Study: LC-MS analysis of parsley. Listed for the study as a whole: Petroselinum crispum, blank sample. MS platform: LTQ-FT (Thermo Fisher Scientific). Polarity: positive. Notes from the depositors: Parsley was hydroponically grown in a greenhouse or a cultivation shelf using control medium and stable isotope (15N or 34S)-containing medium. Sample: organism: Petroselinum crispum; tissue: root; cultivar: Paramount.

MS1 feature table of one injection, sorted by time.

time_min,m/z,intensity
13.97,311.082,1.7e6
13.97,265.081,1.5e6
13.97,333.131,7.7e5
13.97,619.141,4.6e5
13.97,339.092,3.0e5
13.97,310.074,2.5e5
13.97,653.197,1.8e5
14.02,323.086,4.7e5
14.02,461.199,3.9e5
14.02,423.089,2.3e5
14.02,259.120,2.1e5
14.02,403.157,1.9e5
14.15,323.110,1.6e5
14.27,585.105,2.4e5
14.27,565.173,2.3e5
14.58,493.171,3.6e5
14.64,361.146,3.3e5
14.93,438.980,3.1e5
14.93,631.006,2.5e5
15.00,423.017,2.6e5
15.00,210.061,2.1e5
15.06,230.990,3.2e5
15.06,211.058,2.2e5
15.15,409.018,1.6e5
15.22,647.074,3.6e5
17.30,261.086,1.6e5
18.32,523.214,8.9e5
20.32,491.191,1.9e5
20.38,311.082,5.1e5
20.38,281.123,1.8e5
20.44,333.130,3.1e5
20.44,325.125,2.2e5
20.44,437.972,1.7e5
20.54,551.195,1.6e5
20.63,473.235,3.3e5
21.28,515.173,2.6e5
21.37,471.183,6.5e5
21.44,358.170,5.0e5
21.44,339.141,4.0e5
21.52,359.167,4.1e5
21.52,699.305,3.4e5
21.52,698.306,3.4e5
21.52,386.201,1.8e5
23.55,465.172,1.6e5
23.65,473.235,3.9e5
23.95,553.224,1.7e5
24.08,183.078,1.9e5
24.60,473.235,2.7e5
24.66,485.093,7.0e5
24.73,543.112,4.4e5
25.03,698.307,2.4e6
25.03,358.170,1.3e6
25.03,719.237,3.4e5
25.03,295.102,3.1e5
25.03,734.192,2.0e5
25.03,538.172,1.7e5
25.08,699.305,2.9e6
25.08,359.167,1.2e6
25.08,473.186,6.2e5
25.08,605.229,4.8e5
25.08,386.202,4.8e5
25.08,703.262,3.4e5
25.08,878.308,3.1e5
25.08,265.092,2.9e5
25.08,708.240,2.7e5
25.08,379.100,2.2e5
25.08,341.144,1.7e5
25.42,383.258,2.2e5
26.03,485.093,8.7e5
26.21,543.112,8.8e5
26.21,542.115,1.8e5
27.01,611.165,2.0e5
27.77,400.217,1.9e5
27.81,373.183,5.4e5
27.81,727.336,3.7e5
27.81,726.338,3.0e5
28.25,372.186,7.3e5
28.25,373.183,6.6e5
28.25,727.336,6.2e5
28.25,726.338,5.1e5
28.25,400.217,2.1e5
28.29,521.235,6.6e5
28.65,325.203,7.5e5
28.73,589.196,2.2e5
28.73,312.128,1.9e5
28.73,313.125,1.7e5
28.88,461.178,6.0e5
29.26,325.203,8.0e5
30.07,221.115,2.2e5
31.09,474.254,2.9e5
32.52,419.123,2.1e5
33.65,595.190,6.5e5
33.71,207.091,7.0e5
33.71,623.199,5.9e5
33.71,189.067,3.0e5
33.71,591.199,1.7e5
33.86,653.233,5.5e5
34.13,417.115,1.7e5
34.25,465.174,2.8e5
34.25,464.176,2.5e5
